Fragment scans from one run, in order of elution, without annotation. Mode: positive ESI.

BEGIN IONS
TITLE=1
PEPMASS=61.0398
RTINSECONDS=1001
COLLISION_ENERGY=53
61.0401 100
50.8842 2
END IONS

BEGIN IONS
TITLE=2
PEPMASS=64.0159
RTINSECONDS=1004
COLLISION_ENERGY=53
64.0186 100
59.6178 40
END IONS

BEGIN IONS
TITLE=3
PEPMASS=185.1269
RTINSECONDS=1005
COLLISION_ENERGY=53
75.0758 100
64.0504 14
185.1276 13
122.0852 5
124.1642 3
60.9464 3
END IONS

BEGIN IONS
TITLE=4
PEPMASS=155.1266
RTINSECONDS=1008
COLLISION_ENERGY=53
90.0949 100
60.0570 20
137.1039 16
72.0713 6
59.0681 2
155.1279 2
72.9373 1
END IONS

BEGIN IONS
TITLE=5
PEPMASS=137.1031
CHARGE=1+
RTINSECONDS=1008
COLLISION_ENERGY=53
90.0949 100
60.0571 19
137.1038 17
59.0680 2
72.0714 2
END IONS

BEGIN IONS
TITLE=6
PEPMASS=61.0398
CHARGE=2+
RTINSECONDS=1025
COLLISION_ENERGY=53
61.0401 100
87.8432 3
90.5128 3
72.7892 2
85.2910 2
58.9927 2
END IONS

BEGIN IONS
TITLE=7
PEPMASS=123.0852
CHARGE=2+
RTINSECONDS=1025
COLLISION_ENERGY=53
123.0858 100
95.0686 7
96.0447 7
80.0497 6
96.0748 5
68.0578 3
77.0914 2
231.6806 1
160.0213 1
92.2867 1
75.7694 1
58.8362 1
52.4863 1
57.9661 1
END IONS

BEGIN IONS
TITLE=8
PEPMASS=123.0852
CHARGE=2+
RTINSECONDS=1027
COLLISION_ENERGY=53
123.0858 100
95.0686 9
80.0496 8
96.0749 5
96.0447 2
68.0576 2
78.0341 2
95.0607 2
67.0515 1
69.0641 1
106.3987 1
104.2669 1
75.6047 1
179.6483 1
END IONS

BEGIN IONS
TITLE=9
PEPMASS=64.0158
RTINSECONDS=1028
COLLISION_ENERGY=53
64.0183 100
51.8718 80
57.0311 76
END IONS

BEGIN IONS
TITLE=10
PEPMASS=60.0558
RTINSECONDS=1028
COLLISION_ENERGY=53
60.0561 100
60.0812 26
60.0448 21
END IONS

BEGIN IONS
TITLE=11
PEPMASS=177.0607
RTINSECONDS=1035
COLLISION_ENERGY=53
177.0613 100
103.5612 73
86.9428 70
81.6737 67
59.5192 63
55.7827 62
END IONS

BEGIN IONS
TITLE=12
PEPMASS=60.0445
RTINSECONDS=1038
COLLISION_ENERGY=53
60.0449 100
50.8951 2
END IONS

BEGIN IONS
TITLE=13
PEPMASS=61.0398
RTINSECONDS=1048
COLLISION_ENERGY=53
61.0401 100
56.8850 2
END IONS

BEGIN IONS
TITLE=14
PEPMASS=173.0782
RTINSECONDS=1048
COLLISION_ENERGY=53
173.0792 100
86.0968 80
56.7415 55
66.9256 52
91.6098 51
56.4827 45
END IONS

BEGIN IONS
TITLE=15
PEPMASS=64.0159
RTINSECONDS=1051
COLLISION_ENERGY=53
61.2951 100
END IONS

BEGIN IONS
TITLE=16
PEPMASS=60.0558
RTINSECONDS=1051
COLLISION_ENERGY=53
60.0561 100
60.0813 22
60.0449 16
END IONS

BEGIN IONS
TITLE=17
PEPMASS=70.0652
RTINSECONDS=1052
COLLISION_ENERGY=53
70.0655 100
68.0499 2
END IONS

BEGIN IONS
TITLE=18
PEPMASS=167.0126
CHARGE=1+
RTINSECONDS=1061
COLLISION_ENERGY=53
68.2864 100
52.7755 83
END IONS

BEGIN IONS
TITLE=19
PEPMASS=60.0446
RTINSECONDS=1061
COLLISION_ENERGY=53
60.0561 100
60.0813 22
60.0449 18
END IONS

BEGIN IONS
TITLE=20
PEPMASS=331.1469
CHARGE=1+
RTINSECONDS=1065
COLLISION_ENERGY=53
91.9504 100
331.1456 89
77.9775 44
54.0613 33
END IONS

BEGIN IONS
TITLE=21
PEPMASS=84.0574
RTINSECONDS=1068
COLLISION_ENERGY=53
56.0500 100
70.9037 11
55.0545 10
75.0990 9
END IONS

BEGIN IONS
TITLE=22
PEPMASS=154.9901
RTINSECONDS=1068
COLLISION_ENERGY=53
90.0953 100
72.9375 79
64.3335 68
114.7279 56
50.6490 48
END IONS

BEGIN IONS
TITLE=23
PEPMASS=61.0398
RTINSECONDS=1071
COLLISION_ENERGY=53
61.0401 100
57.9382 3
53.2682 2
52.9020 2
53.8070 2
END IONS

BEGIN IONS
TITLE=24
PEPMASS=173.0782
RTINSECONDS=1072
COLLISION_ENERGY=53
86.0966 100
173.0790 97
110.5452 45
89.6911 41
54.5095 36
55.9927 31
END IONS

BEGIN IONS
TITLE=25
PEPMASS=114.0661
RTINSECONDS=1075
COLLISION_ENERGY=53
114.0664 100
91.9510 14
END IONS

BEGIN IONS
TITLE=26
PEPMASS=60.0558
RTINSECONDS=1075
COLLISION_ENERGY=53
60.0561 100
60.0812 24
60.0449 19
END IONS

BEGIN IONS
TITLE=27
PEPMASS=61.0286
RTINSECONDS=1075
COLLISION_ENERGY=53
61.0401 100
61.0289 18
61.0847 4
END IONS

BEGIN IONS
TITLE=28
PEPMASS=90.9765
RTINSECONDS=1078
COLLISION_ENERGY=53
85.6863 100
67.3791 91
85.7695 90
53.3618 89
END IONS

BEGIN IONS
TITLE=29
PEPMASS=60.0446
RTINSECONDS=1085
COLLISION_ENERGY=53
60.0561 100
60.0812 25
60.0449 20
END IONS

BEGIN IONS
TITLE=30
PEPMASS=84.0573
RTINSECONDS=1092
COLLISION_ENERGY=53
56.0500 100
84.0561 17
60.0110 11
END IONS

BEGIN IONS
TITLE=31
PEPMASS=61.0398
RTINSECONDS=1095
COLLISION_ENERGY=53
61.0401 100
52.0004 2
52.1942 2
53.8747 2
END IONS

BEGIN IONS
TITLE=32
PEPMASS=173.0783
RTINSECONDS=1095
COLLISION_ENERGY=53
86.0968 100
173.0791 44
101.1632 35
80.8274 32
149.5799 32
124.3036 31
64.1648 30
57.4795 28
END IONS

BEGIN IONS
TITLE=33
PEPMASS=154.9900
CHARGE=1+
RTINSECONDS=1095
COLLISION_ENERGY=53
114.0920 100
72.9374 91
111.0921 80
END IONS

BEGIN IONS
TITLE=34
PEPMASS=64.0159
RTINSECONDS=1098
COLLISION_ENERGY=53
56.7050 100
57.9352 88
52.3505 87
59.3705 86
58.4943 84
56.3417 83
57.3852 77
END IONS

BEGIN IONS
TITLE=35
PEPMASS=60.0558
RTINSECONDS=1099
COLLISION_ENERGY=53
60.0561 100
60.0812 25
60.0449 19
END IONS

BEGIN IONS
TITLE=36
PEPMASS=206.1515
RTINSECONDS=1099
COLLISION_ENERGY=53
206.1525 100
84.0811 74
70.0654 60
58.0657 59
119.0194 45
168.9590 23
132.9566 21
131.8653 20
62.0634 19
51.0095 19
71.9275 19
END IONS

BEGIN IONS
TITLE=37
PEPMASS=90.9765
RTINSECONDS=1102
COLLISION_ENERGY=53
84.2244 100
75.5656 91
59.1579 87
88.8166 84
END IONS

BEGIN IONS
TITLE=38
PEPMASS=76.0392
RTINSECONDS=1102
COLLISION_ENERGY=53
58.0655 100
60.6232 32
56.7274 27
64.4454 27
53.6024 26
71.8506 26
END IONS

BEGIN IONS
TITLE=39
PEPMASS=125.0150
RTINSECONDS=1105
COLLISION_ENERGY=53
125.0158 100
69.0450 98
END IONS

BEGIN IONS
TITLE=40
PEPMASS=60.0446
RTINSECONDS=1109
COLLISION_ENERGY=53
60.0561 100
60.0812 24
60.0449 19
END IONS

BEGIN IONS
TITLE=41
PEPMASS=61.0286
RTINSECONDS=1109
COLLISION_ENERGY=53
61.0288 100
50.7240 12
57.4754 11
END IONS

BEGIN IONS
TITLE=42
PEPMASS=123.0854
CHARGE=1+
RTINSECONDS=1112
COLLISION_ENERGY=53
96.0447 100
80.0496 72
68.0754 30
111.8016 28
90.3498 28
88.3063 27
111.3202 26
61.6036 24
END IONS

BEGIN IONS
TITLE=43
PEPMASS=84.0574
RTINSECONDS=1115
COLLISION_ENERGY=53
56.0500 100
75.0231 17
67.0164 15
END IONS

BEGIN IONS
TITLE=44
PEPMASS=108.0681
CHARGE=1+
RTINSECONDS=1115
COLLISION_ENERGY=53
77.1799 100
78.8628 86
88.1008 84
59.7779 78
52.4101 77
62.3375 77
60.5255 77
END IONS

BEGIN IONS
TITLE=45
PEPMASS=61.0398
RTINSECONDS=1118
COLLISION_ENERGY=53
61.0401 100
50.5914 2
END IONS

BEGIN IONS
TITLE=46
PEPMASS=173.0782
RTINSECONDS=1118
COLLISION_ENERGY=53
86.0967 100
173.0792 77
63.0192 36
75.8605 34
106.4063 34
86.3224 32
100.7600 31
92.1755 31
52.8366 30
END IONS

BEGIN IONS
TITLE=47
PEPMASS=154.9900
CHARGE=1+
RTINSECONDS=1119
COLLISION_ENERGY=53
103.6821 100
131.8434 90
70.3458 79
77.3790 78
65.9840 78
END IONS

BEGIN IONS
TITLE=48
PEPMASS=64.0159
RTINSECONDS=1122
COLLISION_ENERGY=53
64.0187 100
END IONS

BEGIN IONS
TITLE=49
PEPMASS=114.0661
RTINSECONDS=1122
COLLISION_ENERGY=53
114.0666 100
68.0498 19
END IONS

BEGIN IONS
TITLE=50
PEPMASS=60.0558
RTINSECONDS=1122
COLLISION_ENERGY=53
60.0561 100
60.0812 27
60.0449 21
END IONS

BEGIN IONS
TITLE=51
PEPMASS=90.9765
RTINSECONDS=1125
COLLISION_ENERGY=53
73.0846 100
87.1533 66
50.4840 63
80.1935 60
56.3191 59
62.4257 51
50.0727 47
50.8786 45
END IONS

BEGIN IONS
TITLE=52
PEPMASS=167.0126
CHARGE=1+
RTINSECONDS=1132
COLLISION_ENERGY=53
102.9695 100
108.9023 98
104.0083 96
151.4262 89
80.4841 83
END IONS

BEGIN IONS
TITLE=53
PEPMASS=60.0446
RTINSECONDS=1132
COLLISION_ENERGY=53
60.0561 100
60.0813 26
60.0449 20
END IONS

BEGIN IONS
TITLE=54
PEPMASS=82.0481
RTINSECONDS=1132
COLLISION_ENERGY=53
82.0481 100
60.5096 84
END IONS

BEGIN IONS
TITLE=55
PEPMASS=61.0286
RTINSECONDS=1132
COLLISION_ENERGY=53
61.0401 100
61.0289 15
61.0847 3
END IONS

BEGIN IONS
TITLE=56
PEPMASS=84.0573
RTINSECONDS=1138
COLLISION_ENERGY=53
56.0500 100
68.0439 13
END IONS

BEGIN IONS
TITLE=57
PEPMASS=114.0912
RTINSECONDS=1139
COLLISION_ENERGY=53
114.0917 100
55.0548 14
END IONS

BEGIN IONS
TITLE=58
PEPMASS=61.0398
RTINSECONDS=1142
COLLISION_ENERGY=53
61.0401 100
50.3313 2
56.1346 2
57.1690 2
52.3525 2
END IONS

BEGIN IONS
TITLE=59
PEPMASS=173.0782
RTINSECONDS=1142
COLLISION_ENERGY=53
86.0967 100
173.0783 43
53.2459 42
154.3728 38
142.2836 37
60.0107 37
85.8495 37
END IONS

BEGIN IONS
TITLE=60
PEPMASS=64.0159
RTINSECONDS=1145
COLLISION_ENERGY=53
64.0186 100
53.4637 74
END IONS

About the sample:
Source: Rattus norvegicus
Mass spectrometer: Thermo Q Exactive Orbitrap
Health: control (group housed)
Treatment: vehicle (saline)
Material: serum
Time: 3 weeks treatment
This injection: chromatography: HILIC; SeQuant ZIC-HILIC (150 x 2.1mm,5um); group: Control
Data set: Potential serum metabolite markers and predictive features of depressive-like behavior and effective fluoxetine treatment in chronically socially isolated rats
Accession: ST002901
